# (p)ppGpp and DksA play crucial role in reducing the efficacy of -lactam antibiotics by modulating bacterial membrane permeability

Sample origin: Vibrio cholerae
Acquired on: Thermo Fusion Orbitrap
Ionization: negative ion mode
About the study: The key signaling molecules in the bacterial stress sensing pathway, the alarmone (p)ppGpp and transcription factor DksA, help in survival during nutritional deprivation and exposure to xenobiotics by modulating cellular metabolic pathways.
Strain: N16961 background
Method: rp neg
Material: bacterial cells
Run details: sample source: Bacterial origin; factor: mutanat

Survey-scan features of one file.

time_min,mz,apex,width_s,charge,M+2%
2.03,232.915,3.9e3,35,-,-
2.03,415.039,3.1e3,7,-,-
2.06,257.914,3.2e4,64,-,-
2.06,267.999,2.5e4,7,-,-
2.06,314.005,1.8e4,7,-,-
2.06,356.831,1.2e4,58,-,-
2.06,143.935,1.1e4,73,-,-
2.06,365.884,9.9e3,58,-,-
2.06,335.988,9.3e3,14,-,-
2.06,390.940,8.5e3,7,-,-
2.06,306.938,8.2e3,48,-,-
2.06,159.894,5.8e3,69,-,-
2.06,118.933,5.7e3,34,-,-
2.06,297.901,5.6e3,50,-,-
2.06,223.902,5.6e3,27,-,-
2.06,421.884,5.4e3,37,-,-
2.06,201.124,4.8e3,9,-,-
2.06,375.844,4.7e3,53,-,-
2.06,199.887,4.6e3,42,-,-
2.06,292.870,4.1e3,25,-,-
2.06,291.884,4.0e3,35,-,-
2.06,324.943,3.6e3,30,-,-
2.06,466.036,3.3e3,7,-,-
2.09,90.993,1.4e4,37,-,-
2.09,114.990,5.1e3,12,-,-
2.09,331.059,3.5e3,9,-,-
2.12,193.816,5.9e3,16,-,-
2.12,308.957,4.1e3,11,-,-
2.12,275.089,3.1e3,7,-,-
2.15,278.932,2.8e4,12,-,-
2.15,117.035,2.0e4,9,-,-
2.15,301.896,1.7e4,11,-,-
2.15,196.960,1.4e4,12,-,-
2.15,117.032,1.2e4,9,-,-
2.15,265.919,1.2e4,9,-,-
2.15,328.915,8.7e3,9,-,-
2.15,246.977,8.2e3,9,-,-
2.15,286.932,7.7e3,11,-,-
2.15,172.954,7.5e3,9,-,-
2.15,208.916,7.3e3,7,-,-
2.15,332.954,4.2e3,7,-,-
2.18,235.919,2.9e4,7,-,-
2.18,218.945,2.6e4,11,-,-
2.18,273.002,2.4e4,7,-,-
2.18,310.947,2.2e4,7,-,-
2.18,245.878,2.2e4,9,-,-
2.18,345.916,1.9e4,9,-,-
2.18,275.866,1.8e4,9,-,-
2.18,199.942,1.7e4,9,-,-
2.18,323.934,1.7e4,7,-,-
2.18,290.966,1.6e4,7,-,-
2.18,285.962,1.6e4,7,-,-
2.18,372.935,1.6e4,9,-,-
2.18,318.998,1.6e4,7,-,-
2.18,314.987,1.6e4,7,-,-
2.18,236.969,1.5e4,9,-,-
2.18,268.903,1.4e4,9,-,-
2.18,294.975,1.3e4,9,-,-
2.18,239.889,1.3e4,9,-,-
2.18,312.948,1.3e4,7,-,-
2.18,363.988,1.2e4,9,-,-
2.18,220.940,1.2e4,9,-,-
2.18,534.926,1.2e4,9,-,-
2.18,203.086,1.1e4,9,-,-
2.18,423.933,1.1e4,9,-,-
2.18,237.916,1.0e4,9,-,-
2.18,214.996,9.4e3,7,-,-
2.18,253.910,8.9e3,9,-,-
2.18,385.970,6.8e3,9,-,-
2.18,283.852,6.8e3,7,-,-
2.18,374.875,6.2e3,9,-,-
2.18,217.952,6.1e3,9,-,-
2.18,151.026,6.0e3,9,-,-
2.18,270.900,5.3e3,9,-,-
2.18,169.087,3.8e3,19,-,-
2.18,440.923,3.3e3,12,-,-
2.21,204.993,3.1e4,12,-,-
2.21,329.929,2.8e4,12,-,-
2.21,206.915,2.5e4,9,-,-
2.21,256.937,2.1e4,11,-,-
2.21,342.006,2.0e4,9,-,-
2.21,236.978,1.5e4,9,-,-
2.21,282.971,1.4e4,11,-,-
2.21,117.031,1.3e4,9,-,-
2.21,268.959,1.3e4,12,-,-
2.21,233.934,1.2e4,14,-,-
2.21,208.912,9.5e3,11,-,-
2.21,303.893,6.6e3,12,-,-
2.21,189.957,6.5e3,7,-,-
2.21,267.898,5.8e3,9,-,-
2.21,378.935,5.8e3,7,-,-
2.21,155.866,5.5e3,50,-,-
2.21,300.926,4.8e3,9,-,-
2.21,144.030,4.1e3,18,-,-
2.24,223.979,2.0e4,12,-,-
2.24,274.976,1.7e4,14,-,-
2.24,298.931,1.2e4,9,-,-
2.24,378.869,1.0e4,11,-,-
2.24,284.932,1.0e4,12,-,-
2.24,284.838,9.4e3,18,-,-
2.24,397.917,9.2e3,12,-,-
2.24,346.920,9.1e3,7,-,-
2.24,139.001,7.4e3,11,-,-
2.24,288.928,4.3e3,7,-,-
2.24,491.920,4.2e3,7,-,-
2.24,295.922,3.2e3,7,-,-
2.26,119.947,3.0e4,7,-,-
2.26,216.877,1.8e4,58,-,-
2.26,282.841,1.5e4,18,-,-
2.26,241.899,1.1e4,135,-,-
2.29,245.895,2.9e4,28,-,-
2.29,148.919,1.4e4,37,-,-
2.29,216.880,1.2e4,81,-,-
2.29,234.856,6.7e3,99,-,-
2.29,194.856,4.4e3,27,-,-
2.29,106.944,4.3e3,50,-,-
2.29,209.004,3.7e3,23,-,-
2.32,352.854,2.6e4,101,-,-
2.32,125.873,2.4e4,111,-,-
2.32,335.891,2.0e4,301,-,-
2.32,150.983,1.8e4,101,-,-
2.32,173.926,1.0e4,113,-,-
2.32,320.904,8.2e3,106,-,-
2.32,182.919,7.5e3,12,-,-
2.32,488.829,7.4e3,99,-,-
2.32,228.905,5.2e3,71,-,-
2.32,214.893,4.9e3,78,-,-
2.32,213.883,4.7e3,12,-,-
2.32,286.908,4.7e3,96,-,-
2.32,196.944,4.6e3,12,-,-
2.32,410.813,4.1e3,32,-,-
2.32,156.895,3.9e3,18,-,-
2.32,427.026,3.2e3,16,-,-
2.32,90.953,2.6e3,18,-,-
2.35,197.902,3.1e4,103,-,-
2.35,209.834,2.8e4,42,-,-
2.35,129.936,1.0e4,145,-,-
2.35,145.942,6.9e3,69,-,-
2.35,213.873,6.1e3,53,-,-
2.35,168.949,5.3e3,76,-,-
2.35,126.881,5.2e3,126,-,-
2.35,247.893,4.5e3,25,-,-
2.35,278.853,3.9e3,34,-,-
2.35,165.844,3.5e3,27,-,-
2.35,124.894,3.5e3,28,-,-
2.35,196.922,3.2e3,32,-,-
2.38,224.921,2.0e4,94,-,-
2.38,227.894,1.9e4,124,-,-
2.38,187.874,1.3e4,97,-,-
2.38,260.916,1.1e4,124,-,-
2.38,323.900,1.1e4,55,-,-
2.38,209.919,1.1e4,101,-,-
2.38,218.067,9.2e3,12,-,-
2.38,324.989,7.8e3,7,-,-
2.38,309.857,7.8e3,42,-,-
2.38,241.892,7.0e3,78,-,-
2.38,224.909,6.3e3,78,-,-
2.38,375.844,6.2e3,25,-,-
2.38,179.981,5.9e3,73,-,-
2.38,246.864,5.8e3,111,-,-
2.38,186.929,4.7e3,85,-,-
2.38,334.880,3.6e3,25,-,-
2.38,94.925,3.2e3,11,-,-
2.38,366.870,3.0e3,16,-,-
2.38,246.927,2.9e3,7,-,-
2.41,346.056,2.7e4,19,1,-
2.41,248.054,2.4e4,11,-,-
2.41,180.067,1.9e4,11,-,-
2.41,226.909,1.3e4,96,-,-
2.41,275.919,1.2e4,101,-,-
2.41,164.947,9.5e3,44,-,-
2.41,533.174,8.1e3,14,-,-
2.41,307.896,5.8e3,145,-,-
2.41,274.859,3.8e3,37,-,-
2.41,257.955,3.7e3,51,-,-
2.41,133.014,3.7e3,25,-,-
2.41,94.995,3.3e3,7,-,-
2.41,183.913,3.2e3,28,-,-
2.44,229.036,1.2e4,12,-,-
2.44,316.042,8.6e3,9,-,-
2.44,283.913,6.1e3,74,-,-
2.44,134.988,5.6e3,19,-,-
2.44,262.912,5.1e3,19,-,-
2.44,223.902,4.7e3,14,-,-
2.44,136.892,4.5e3,46,-,-
2.44,158.847,4.1e3,51,-,-
2.44,159.986,3.6e3,18,-,-
2.44,190.888,3.4e3,23,-,-
2.44,327.877,3.2e3,34,-,-
2.44,176.961,3.0e3,12,-,-
2.47,306.058,2.1e4,11,-,-
2.47,135.902,2.0e4,103,-,-
2.47,275.010,1.6e4,9,-,-
2.47,130.051,1.2e4,391,-,-
2.47,279.039,1.0e4,9,-,-
2.47,277.877,9.4e3,126,-,-
2.47,101.941,9.0e3,69,-,-
2.47,76.012,6.3e3,113,-,-
2.47,182.900,4.4e3,94,-,-
2.47,91.054,3.0e3,41,-,-
2.50,219.863,9.4e3,101,-,-
2.50,356.831,9.0e3,96,-,-
2.50,511.792,4.0e3,62,-,-
2.50,304.914,4.0e3,14,-,-
2.50,196.944,3.8e3,9,-,-
2.50,171.006,3.7e3,42,-,-
2.50,377.844,3.2e3,30,-,-
2.53,112.999,1.8e4,237,-,-
2.53,131.035,1.6e4,129,-,-
2.53,236.927,1.3e4,67,-,-
2.53,197.890,1.2e4,131,-,-
2.53,189.871,9.3e3,37,-,-
2.53,199.899,8.8e3,67,-,-
2.53,297.901,6.5e3,34,-,-
2.53,141.056,5.7e3,94,-,-
2.53,163.929,5.6e3,110,-,-
2.53,342.825,4.7e3,65,-,-
2.53,216.869,3.8e3,18,-,-
2.53,226.900,3.7e3,25,-,-
2.53,359.871,3.3e3,16,-,-
2.53,211.831,3.3e3,18,-,-
2.53,85.029,2.6e3,14,-,-
2.53,126.020,2.3e3,14,-,-
2.56,353.896,1.5e4,147,-,-
2.56,164.957,1.3e4,67,-,-
2.56,424.818,8.5e3,28,-,-
2.56,325.901,7.4e3,99,-,-
2.56,324.881,6.9e3,39,-,-
2.56,263.956,6.2e3,83,-,-
2.56,171.030,5.9e3,11,-,-
2.56,102.933,5.7e3,39,-,-
2.56,350.858,5.0e3,96,-,-
2.56,324.943,4.6e3,57,-,-
2.56,365.889,3.9e3,42,-,-
2.56,365.850,3.8e3,19,-,-
2.56,369.844,3.8e3,25,-,-
2.56,107.994,3.0e3,7,-,-
2.56,216.937,3.0e3,19,-,-
2.56,88.933,2.9e3,9,-,-
2.59,257.914,3.2e4,119,-,-
2.59,127.870,1.5e4,117,-,-
2.59,163.897,1.2e4,120,-,-
2.59,240.903,7.0e3,58,-,-
2.59,146.931,5.3e3,120,-,-
2.59,263.856,4.1e3,41,-,-
2.59,313.938,4.0e3,21,-,-
2.59,329.839,3.6e3,12,-,-
2.59,437.832,3.4e3,28,-,-
2.59,181.938,3.4e3,16,-,-
2.59,507.876,3.4e3,21,-,-
2.59,88.012,3.3e3,23,-,-
2.59,165.929,2.8e3,19,-,-
2.59,143.884,2.8e3,25,-,-
2.62,134.047,3.3e4,42,-,-
2.62,275.880,2.2e4,177,-,-
2.62,375.878,1.5e4,292,-,-
2.62,127.040,1.2e4,16,-,-
2.62,492.806,6.2e3,97,-,-
2.62,217.850,5.6e3,124,-,-
2.62,343.867,5.3e3,80,-,-
2.62,220.845,4.7e3,94,-,-
2.62,174.887,4.1e3,35,-,-
2.62,248.887,4.1e3,37,-,-
2.62,201.113,3.8e3,32,-,-
2.62,152.035,3.3e3,19,-,-
2.62,140.035,3.3e3,14,-,-
2.65,203.844,6.9e3,41,-,-
2.65,292.870,4.6e3,48,-,-
2.65,282.880,4.1e3,41,-,-
2.65,261.028,4.0e3,9,-,-
2.65,105.936,3.6e3,11,-,-
2.65,182.955,3.4e3,32,-,-
2.65,186.934,3.3e3,32,-,-
2.65,257.919,3.2e3,11,-,-
2.65,350.929,3.1e3,14,-,-
2.65,264.935,3.0e3,11,-,-
2.65,300.902,2.9e3,23,-,-
2.65,158.893,2.5e3,12,-,-
2.65,162.933,2.5e3,18,-,-
2.68,90.993,1.5e4,55,-,-
2.68,102.949,9.3e3,158,-,-
2.68,195.968,9.2e3,71,-,-
2.68,159.894,4.7e3,27,-,-
2.68,229.083,4.6e3,9,-,-
2.68,118.932,3.8e3,30,-,-
2.68,414.790,3.5e3,25,-,-
2.68,161.894,3.3e3,21,-,-
2.68,369.861,2.6e3,21,-,-
2.71,228.960,2.3e4,221,-,-
2.71,88.988,1.1e4,62,-,-
2.71,321.015,1.1e4,9,-,-
2.71,342.997,8.0e3,9,-,-
2.71,272.162,5.4e3,12,-,-
2.71,226.995,3.2e3,19,-,-
2.71,139.003,3.0e3,11,-,-
2.74,275.010,2.8e4,9,-,-
2.74,276.018,1.1e4,7,-,-
2.74,389.003,9.5e3,7,-,-
2.74,122.894,7.8e3,76,-,-
2.74,278.018,6.3e3,7,-,-
2.74,323.910,5.7e3,48,-,-
2.74,250.921,4.7e3,73,-,-
2.74,155.866,4.3e3,48,-,-
2.74,144.030,2.1e3,12,-,-
2.77,438.584,6.1e3,35,-,-
2.77,283.903,3.1e3,27,-,-
2.80,91.014,1.8e4,39,-,-
2.80,311.852,3.7e3,46,-,-
2.80,191.930,3.4e3,44,-,-
2.83,256.893,1.3e4,113,-,-
2.83,201.906,1.1e4,108,-,-
2.83,297.086,1.0e4,11,-,-
2.83,584.104,7.5e3,27,-,-
2.83,237.908,6.0e3,101,-,-
2.83,433.837,5.6e3,57,-,-
2.83,200.056,4.2e3,9,-,-
2.83,222.842,2.9e3,16,-,-
2.85,655.109,1.4e4,23,-,-
2.85,279.060,8.9e3,12,-,-
2.85,325.066,8.4e3,14,-,-
2.85,199.887,5.1e3,69,-,-
2.85,165.894,4.7e3,41,-,-
2.85,156.895,4.2e3,30,-,-
2.85,617.225,3.9e3,76,-,-
2.85,277.907,3.4e3,18,-,-
2.88,303.914,3.3e4,124,-,-
2.88,90.995,1.2e4,28,-,-
2.88,246.965,3.7e3,44,-,-
2.88,509.796,3.4e3,14,-,-
2.88,161.876,3.1e3,12,-,-
2.88,104.928,2.7e3,21,-,-
2.91,72.993,1.8e4,161,-,-
2.91,239.067,5.3e3,11,-,-
2.91,347.047,4.8e3,11,-,-
2.91,266.851,4.8e3,111,-,-
2.91,218.876,4.3e3,27,-,-
2.91,161.894,3.1e3,11,-,-
2.91,387.876,2.9e3,23,-,-
2.94,103.040,1.6e4,21,-,-
2.94,201.038,9.2e3,7,-,-
2.94,173.007,5.4e3,81,-,-
2.94,111.009,3.9e3,50,-,-
2.94,257.919,3.0e3,11,-,-
2.94,194.856,2.5e3,27,-,-
2.97,115.040,1.9e4,168,-,-
2.97,127.015,1.7e4,434,-,-
2.97,162.982,1.5e4,11,-,-
2.97,203.937,1.0e4,53,-,-
2.97,90.773,6.3e3,32,-,-
2.97,118.992,4.4e3,30,-,-
2.97,365.849,4.0e3,80,-,-
2.97,183.913,3.4e3,28,-,-
2.97,438.874,2.9e3,12,-,-
3.00,215.887,2.5e4,9,-,-
3.00,235.945,2.3e4,9,-,-
3.00,271.921,2.2e4,9,-,-
3.00,281.950,1.9e4,9,-,-
3.00,91.012,1.2e4,39,-,-
3.00,253.955,1.2e4,7,-,-
3.00,225.002,9.2e3,9,-,-
3.00,136.863,8.0e3,18,-,-
3.00,188.942,2.8e3,16,-,-
3.03,252.997,3.1e4,9,-,-
3.03,251.864,2.2e4,9,-,-
3.03,263.890,2.1e4,9,-,-
3.03,129.056,2.0e4,140,-,-
3.03,225.916,1.9e4,9,-,-
3.03,217.884,1.8e4,9,-,-
3.03,253.861,1.7e4,11,-,-
3.03,311.875,1.4e4,7,-,-
3.03,228.051,1.3e4,12,-,-
3.03,91.015,1.1e4,18,-,-
3.03,313.872,1.0e4,7,-,-
3.03,664.057,9.7e3,23,1,-
3.03,227.913,7.0e3,5,-,-
3.03,321.904,6.8e3,7,-,-
3.03,273.918,6.1e3,9,-,-
3.03,331.933,5.3e3,7,-,-
3.03,190.888,4.0e3,19,-,-
3.03,232.945,3.2e3,11,-,-
3.03,287.906,3.2e3,19,-,-
3.03,141.019,3.2e3,18,-,-
3.03,196.922,2.4e3,16,-,-
3.06,246.062,3.2e4,12,-,-
3.06,182.897,6.3e3,96,-,-
3.06,162.042,5.2e3,9,-,-
3.06,677.091,5.1e3,19,-,-
3.06,302.979,4.5e3,7,-,-
3.06,94.995,3.9e3,37,-,-
3.06,385.868,3.4e3,14,-,-
3.06,656.112,3.4e3,14,-,-
3.06,304.914,3.3e3,21,-,-
3.06,139.040,3.2e3,23,-,-
3.06,345.894,2.8e3,14,-,-
3.09,268.044,6.0e3,9,-,-
3.09,174.887,3.9e3,11,-,-
3.12,142.996,9.4e3,110,-,-
3.12,403.879,6.6e3,94,-,-
3.12,153.900,4.4e3,74,-,-
3.12,247.893,3.1e3,12,-,-
